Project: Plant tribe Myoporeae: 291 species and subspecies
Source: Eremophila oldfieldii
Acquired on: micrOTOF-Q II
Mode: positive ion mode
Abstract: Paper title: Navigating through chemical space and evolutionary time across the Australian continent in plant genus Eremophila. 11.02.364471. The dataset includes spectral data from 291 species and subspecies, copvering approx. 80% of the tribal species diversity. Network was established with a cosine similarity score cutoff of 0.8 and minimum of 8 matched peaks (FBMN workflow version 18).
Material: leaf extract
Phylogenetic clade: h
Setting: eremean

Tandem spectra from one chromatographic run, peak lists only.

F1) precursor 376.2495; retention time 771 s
<mz_values>191.111 208.142 209.128 210.120 218.133 219.118 274.191 275.172 292.202 293.190 294.195 302.187 303.188 358.247 359.250</mz_values>
<intensity_values>45 50 399 89 70 37 39 125 674 595 123 999 248 168 64</intensity_values>

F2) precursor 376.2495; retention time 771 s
<mz_values>57.069 126.050 209.130 210.136 218.131 219.107 275.176 276.176 292.202 293.190 294.188 302.188 303.187 358.253 359.251</mz_values>
<intensity_values>41 55 329 102 69 63 180 56 686 644 140 999 178 141 54</intensity_values>

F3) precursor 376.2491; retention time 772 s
<mz_values>209.129 209.186 210.113 218.129 219.117 274.193 275.176 292.202 293.192 294.186 302.188 303.189 304.187 358.251</mz_values>
<intensity_values>497 47 105 80 75 70 188 643 688 157 999 249 73 208</intensity_values>

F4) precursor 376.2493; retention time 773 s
<mz_values>125.064 209.128 218.128 219.113 275.178 292.204 292.293 293.186 294.190 294.247 302.185 303.188 304.200 343.221 358.248 359.250</mz_values>
<intensity_values>51 375 86 70 121 580 51 555 106 49 999 151 44 37 182 52</intensity_values>

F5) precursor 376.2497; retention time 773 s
<mz_values>125.070 208.147 209.129 218.131 219.115 275.175 275.234 292.203 293.190 294.191 302.186 303.190 304.191 343.240 358.247 359.246</mz_values>
<intensity_values>42 70 407 53 38 93 50 674 644 141 999 222 47 47 212 38</intensity_values>

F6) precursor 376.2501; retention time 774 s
<mz_values>125.066 126.053 208.149 209.127 210.133 218.129 219.120 275.186 292.202 293.189 294.192 302.185 303.190 358.251 359.251</mz_values>
<intensity_values>52 42 86 372 71 61 67 110 814 589 70 999 163 244 54</intensity_values>

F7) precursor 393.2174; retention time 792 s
<mz_values>67.058 83.049 95.051 95.083 107.085 119.093 120.102 133.097 141.055 175.147 191.146 192.151 201.125 202.128 209.146 219.139 227.177 231.170 233.147 237.152 245.171 251.169 255.162 297.174 298.173 315.189 376.260 377.270</mz_values>
<intensity_values>76 86 155 68 47 103 46 116 47 202 298 52 246 55 46 240 77 59 57 54 65 96 85 163 63 95 999 190</intensity_values>

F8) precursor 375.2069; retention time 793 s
<mz_values>67.058 69.068 83.049 84.054 91.058 95.049 113.104 119.083 121.102 123.045 133.098 173.127 175.146 177.121 191.143 193.164 199.115 201.125 202.132 219.143 229.134 233.152 287.197 293.188 297.187 302.179 315.197 316.197</mz_values>
<intensity_values>127 64 625 101 65 999 102 82 102 70 107 102 194 76 223 99 67 439 159 137 87 62 68 113 143 86 212 84</intensity_values>

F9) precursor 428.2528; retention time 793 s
<mz_values>83.046 95.050 95.085 113.096 119.088 133.101 161.128 173.134 175.146 177.131 191.144 192.146 193.160 201.127 203.148 219.141 231.138 237.148 241.190 251.159 255.156 269.188 297.175 298.183 315.195 333.209 375.218 376.229</mz_values>
<intensity_values>131 694 120 490 193 335 140 128 392 196 650 137 200 999 117 520 287 489 156 158 324 277 870 135 610 206 440 128</intensity_values>

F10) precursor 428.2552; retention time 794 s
<mz_values>95.048 95.088 113.096 119.085 133.101 173.131 175.148 191.141 192.147 193.158 201.127 202.136 203.141 219.137 220.140 231.138 237.148 241.196 251.161 255.160 269.186 287.197 297.175 298.184 315.193 333.206 375.214 376.218</mz_values>
<intensity_values>843 217 476 182 205 98 449 629 118 113 999 100 184 580 110 205 423 148 174 200 121 138 892 194 628 276 488 136</intensity_values>

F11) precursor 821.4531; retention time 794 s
<mz_values>113.097 114.098 175.148 201.133 203.143 231.132 237.143 247.130 251.173 255.153 255.204 269.189 297.172 298.189 309.172 310.168 310.201 315.194 316.194 323.190 333.207 334.203 357.208 375.216 376.222 393.226 394.227 411.235</mz_values>
<intensity_values>166 40 52 66 53 65 59 55 44 46 44 41 628 72 210 43 47 169 115 76 216 40 224 999 198 522 114 56</intensity_values>

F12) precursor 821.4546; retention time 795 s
<mz_values>113.098 119.083 175.150 191.145 201.136 205.157 231.133 237.148 251.170 255.170 256.164 287.205 297.176 298.172 309.172 310.172 315.192 316.202 323.185 333.204 334.209 357.204 357.263 375.219 376.216 393.223 394.231 411.238</mz_values>
<intensity_values>214 40 108 40 81 38 38 54 68 81 39 58 474 142 267 59 284 44 76 280 54 131 41 999 248 523 137 140</intensity_values>

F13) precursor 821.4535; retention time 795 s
<mz_values>113.097 175.147 201.125 203.143 205.158 219.137 231.139 237.151 255.156 263.160 265.145 297.173 298.179 305.180 309.171 310.180 315.194 316.197 323.184 333.204 334.209 357.202 358.202 375.216 376.221 393.228 394.234 411.235</mz_values>
<intensity_values>176 156 138 83 78 40 82 63 54 45 39 469 70 35 223 79 243 64 111 208 65 188 42 999 225 541 105 79</intensity_values>

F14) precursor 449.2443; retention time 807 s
<mz_values>85.065 99.087 109.128 121.111 147.045 148.045 163.061 165.055 213.164 231.176 249.185 250.177 250.247 267.193</mz_values>
<intensity_values>59 60 73 93 439 118 54 303 56 56 999 215 64 201</intensity_values>

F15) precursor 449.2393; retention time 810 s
<mz_values>137.098 147.041 165.055 231.178 249.186 250.185 251.175 267.203 267.244 268.226</mz_values>
<intensity_values>55 414 169 121 999 172 52 176 111 52</intensity_values>

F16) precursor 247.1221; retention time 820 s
<mz_values>79.054 81.032 91.053 93.071 95.050 95.087 105.073 107.050 117.067 118.081 119.087 121.061 131.083 133.068 135.081 136.082 147.079 148.087 149.066 149.097 159.083 183.105</mz_values>
<intensity_values>140 281 128 82 74 54 125 67 124 60 82 73 82 127 999 79 186 139 46 58 83 64</intensity_values>

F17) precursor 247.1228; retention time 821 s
<mz_values>67.053 79.054 81.034 91.053 93.069 97.029 105.068 107.045 107.088 109.070 115.051 117.072 119.087 121.067 122.067 131.085 133.064 133.099 135.081 136.087 145.069 145.103 147.081 148.085 149.094 156.088 157.096 201.120</mz_values>
<intensity_values>59 114 208 159 58 64 50 42 73 34 41 75 72 117 30 53 40 30 999 97 34 32 125 71 47 32 33 46</intensity_values>

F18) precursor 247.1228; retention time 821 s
<mz_values>77.036 79.055 81.034 81.068 83.048 91.053 93.070 95.050 97.029 105.069 107.049 107.088 109.062 109.102 115.056 117.069 119.050 119.086 121.065 131.085 133.065 135.081 136.084 145.100 147.079 148.084 168.092 183.124</mz_values>
<intensity_values>47 90 256 37 43 91 127 53 36 60 97 76 32 32 55 129 46 160 85 38 67 999 72 44 208 75 32 44</intensity_values>

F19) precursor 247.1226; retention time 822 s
<mz_values>79.055 81.033 81.067 91.056 93.069 97.031 105.070 107.050 107.086 115.054 117.070 119.085 121.064 121.101 129.070 131.084 133.064 135.080 136.086 145.114 147.081 148.087 149.094 168.093 201.127</mz_values>
<intensity_values>57 240 63 126 89 36 90 74 77 41 150 99 84 34 33 53 77 999 58 30 144 106 39 44 48</intensity_values>

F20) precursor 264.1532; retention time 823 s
<mz_values>79.055 81.034 91.055 93.069 105.065 107.046 107.086 117.069 119.086 121.064 133.064 135.081 136.084 147.080 148.089 149.092 161.095 168.094 201.127</mz_values>
<intensity_values>57 178 60 37 32 78 65 52 92 69 31 999 112 179 52 37 30 30 40</intensity_values>

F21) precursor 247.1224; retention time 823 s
<mz_values>67.053 79.053 81.034 81.069 91.054 93.070 95.051 97.027 105.071 107.049 107.086 109.064 117.069 119.086 121.064 131.085 133.066 133.095 135.080 136.083 147.080 148.089 201.128</mz_values>
<intensity_values>33 89 266 43 117 69 44 55 51 66 80 40 104 92 49 35 52 44 999 96 105 107 37</intensity_values>

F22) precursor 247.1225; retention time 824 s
<mz_values>79.053 81.033 91.054 93.071 95.049 97.029 105.070 107.050 107.086 117.070 119.086 121.065 129.071 131.085 133.067 135.081 136.086 145.106 147.080 148.087 149.096 201.126</mz_values>
<intensity_values>90 246 137 97 46 60 72 59 69 136 111 77 37 60 68 999 121 31 148 95 46 43</intensity_values>

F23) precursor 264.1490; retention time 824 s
<mz_values>79.052 81.034 91.052 93.070 95.048 97.027 105.070 107.049 107.085 109.101 117.071 119.087 121.064 129.068 131.084 133.064 133.099 135.081 136.084 145.101 147.081 148.091 149.093 161.095 201.126</mz_values>
<intensity_values>68 176 85 52 73 34 61 84 67 40 57 71 122 39 52 48 32 999 101 31 181 68 37 31 63</intensity_values>

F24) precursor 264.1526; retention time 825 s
<mz_values>79.054 81.034 91.055 93.069 95.046 105.070 107.051 107.086 117.069 119.089 121.063 131.085 133.067 133.100 135.080 136.082 145.099 147.081 148.088 149.098 183.117 201.126</mz_values>
<intensity_values>43 230 65 60 51 50 60 72 66 57 47 40 37 36 999 110 32 175 104 32 43 39</intensity_values>

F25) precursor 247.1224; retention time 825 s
<mz_values>79.053 81.033 91.054 93.070 95.051 97.031 105.072 107.050 107.088 115.054 117.069 119.083 121.064 131.084 133.064 135.081 136.083 143.085 147.082 148.089 157.098</mz_values>
<intensity_values>115 190 106 76 42 42 71 45 70 44 123 117 58 49 75 999 82 34 132 110 31</intensity_values>

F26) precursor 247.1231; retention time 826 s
<mz_values>79.055 81.033 81.071 91.055 93.071 95.049 97.027 105.070 107.049 107.085 109.063 115.053 117.070 119.085 120.089 121.064 129.069 131.088 133.063 133.099 135.081 136.084 143.085 145.098 147.080 148.088 149.096 173.093</mz_values>
<intensity_values>92 260 35 144 98 62 92 103 67 134 41 54 113 109 38 76 36 50 48 37 999 99 42 61 144 73 39 43</intensity_values>

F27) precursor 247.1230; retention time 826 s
<mz_values>67.052 77.039 79.052 81.034 81.070 83.047 91.056 93.071 95.049 97.027 105.070 107.051 107.084 109.070 115.053 117.072 119.084 121.064 131.087 133.064 135.081 136.085 147.081 148.092 157.099</mz_values>
<intensity_values>39 38 80 259 49 36 102 69 31 41 79 42 104 42 41 67 82 53 44 67 999 78 167 109 32</intensity_values>

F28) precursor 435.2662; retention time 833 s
<mz_values>69.068 81.066 83.050 83.085 84.094 95.086 97.102 109.099 111.118 121.102 123.119 125.128 133.105 135.115 137.132 147.044 147.116 148.047 149.132 151.113 153.125 163.147 165.054 166.059 217.195 235.206 236.203 253.216</mz_values>
<intensity_values>154 60 71 171 57 136 302 83 228 121 83 134 57 118 103 999 73 95 57 65 121 61 826 113 327 274 61 265</intensity_values>

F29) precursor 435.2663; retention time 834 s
<mz_values>69.069 81.072 83.087 84.086 95.088 97.101 109.101 111.077 111.115 119.050 121.101 123.126 135.113 137.097 137.131 139.110 147.045 147.120 148.049 153.127 165.055 165.126 166.059 179.144 217.198 235.208 253.219 254.213</mz_values>
<intensity_values>165 113 126 84 104 280 137 77 167 98 71 104 111 115 72 150 999 71 95 167 781 101 86 100 260 313 316 67</intensity_values>

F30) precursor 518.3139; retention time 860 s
<mz_values>86.096 104.108 105.115 135.114 184.074 258.112 500.317</mz_values>
<intensity_values>69 519 47 36 999 41 59</intensity_values>

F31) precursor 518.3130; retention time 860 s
<mz_values>75.042 86.097 104.106 184.074 185.073 447.253 500.317</mz_values>
<intensity_values>56 47 724 999 56 51 47</intensity_values>

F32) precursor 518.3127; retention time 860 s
<mz_values>86.094 104.107 125.000 184.074 185.074 186.075 500.314 518.319</mz_values>
<intensity_values>45 874 40 999 55 70 84 542</intensity_values>

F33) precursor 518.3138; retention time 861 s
<mz_values>83.068 86.094 104.107 105.109 184.074 185.065 258.116 258.159 335.304 439.345 500.314</mz_values>
<intensity_values>51 45 673 38 999 44 63 43 48 36 110</intensity_values>

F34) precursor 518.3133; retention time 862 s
<mz_values>86.094 104.107 125.006 184.073 185.077 240.093 441.350 500.331</mz_values>
<intensity_values>96 696 51 999 30 34 31 81</intensity_values>

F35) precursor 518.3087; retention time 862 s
<mz_values>86.095 104.107 105.110 123.088 124.997 184.073 185.073 186.118 202.198 275.122 500.324 500.410</mz_values>
<intensity_values>70 587 53 32 63 999 33 32 34 32 77 49</intensity_values>

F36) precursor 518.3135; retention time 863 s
<mz_values>86.095 104.106 105.105 184.075 185.075 262.228 335.269 500.323</mz_values>
<intensity_values>87 598 70 999 38 35 35 97</intensity_values>

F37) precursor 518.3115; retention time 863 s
<mz_values>86.097 104.108 184.074 185.075 186.068 258.117 322.813 335.261 439.342 500.308 501.311</mz_values>
<intensity_values>47 730 999 81 37 41 44 44 55 83 68</intensity_values>

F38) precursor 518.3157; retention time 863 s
<mz_values>104.107 105.109 124.995 184.074 185.077 219.063 335.268 500.305 518.319</mz_values>
<intensity_values>711 63 38 999 83 37 38 63 470</intensity_values>

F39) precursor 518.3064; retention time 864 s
<mz_values>104.106 105.109 184.074 185.069 185.097 258.108 335.249 500.328</mz_values>
<intensity_values>722 44 999 48 62 48 51 55</intensity_values>

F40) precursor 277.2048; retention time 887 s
<mz_values>67.053 69.071 77.040 79.053 80.058 81.072 91.054 93.071 95.045 95.087 95.120 97.068 105.073 107.086 108.088 109.102 117.071 119.088 121.101 131.085 133.097 135.116 149.139</mz_values>
<intensity_values>87 122 91 497 96 217 144 999 49 125 46 48 98 391 85 83 105 50 433 60 100 184 70</intensity_values>

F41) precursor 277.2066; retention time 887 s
<mz_values>67.056 69.070 77.040 79.053 81.070 91.055 93.071 94.075 95.084 97.047 105.071 107.085 108.105 109.101 113.061 119.082 121.100 133.101 135.117 137.091 149.126</mz_values>
<intensity_values>166 104 77 584 180 291 999 85 168 49 94 501 43 49 48 97 193 134 157 43 88</intensity_values>

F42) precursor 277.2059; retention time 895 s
<mz_values>67.055 69.069 77.036 79.053 80.058 81.070 83.085 91.055 93.070 94.076 95.085 105.068 107.086 108.091 119.084 121.103 122.107 133.100 135.114 150.134</mz_values>
<intensity_values>218 99 106 781 107 387 152 176 999 121 159 62 463 65 66 293 53 133 310 66</intensity_values>

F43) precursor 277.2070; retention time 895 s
<mz_values>67.055 77.037 78.048 79.053 80.059 81.071 83.087 91.054 93.070 94.072 95.093 97.099 105.067 105.092 107.084 109.061 109.104 119.085 121.101 122.102 123.111 125.091 133.103 135.116 149.135 150.134 245.124</mz_values>
<intensity_values>123 101 54 729 115 266 122 244 999 226 122 88 91 63 417 54 117 85 382 47 71 56 99 404 87 51 47</intensity_values>

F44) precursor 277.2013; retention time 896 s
<mz_values>67.054 69.072 77.040 79.054 81.068 83.085 85.064 91.053 93.071 94.076 95.086 103.053 105.070 107.084 108.090 109.103 119.083 121.100 133.105 135.119 136.140 147.124 149.126 193.126</mz_values>
<intensity_values>193 90 73 488 250 94 52 216 999 130 225 62 117 565 50 122 129 240 91 180 80 78 63 63</intensity_values>

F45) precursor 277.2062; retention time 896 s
<mz_values>65.036 67.053 69.069 77.039 79.054 80.053 81.070 83.089 91.054 93.070 94.071 95.087 105.070 107.086 109.057 109.101 119.085 121.102 123.135 128.057 133.102 135.118 147.124 148.119 163.141</mz_values>
<intensity_values>50 193 48 130 618 57 242 64 357 999 114 167 200 406 50 90 52 245 51 49 110 286 53 66 91</intensity_values>

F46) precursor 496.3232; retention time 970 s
<mz_values>86.096 104.108 184.074 185.078 313.268 478.332</mz_values>
<intensity_values>81 530 999 60 53 52</intensity_values>

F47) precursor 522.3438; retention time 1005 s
<mz_values>104.107 105.107 166.060 184.073 185.075 504.341</mz_values>
<intensity_values>455 35 34 999 39 52</intensity_values>

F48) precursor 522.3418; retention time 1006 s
<mz_values>104.109 184.073 339.293 504.339 504.407</mz_values>
<intensity_values>535 999 95 48 49</intensity_values>

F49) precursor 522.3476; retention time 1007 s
<mz_values>86.094 104.107 105.111 134.131 171.160 184.075 185.070 258.113 339.287 373.992</mz_values>
<intensity_values>97 944 77 53 51 999 78 62 39 39</intensity_values>

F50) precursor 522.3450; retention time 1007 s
<mz_values>104.107 184.072 340.295 340.373 504.341 504.381 505.334</mz_values>
<intensity_values>565 999 34 31 36 48 36</intensity_values>

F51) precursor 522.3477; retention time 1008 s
<mz_values>86.099 104.107 105.123 184.075 258.111 504.335</mz_values>
<intensity_values>57 697 81 999 46 78</intensity_values>
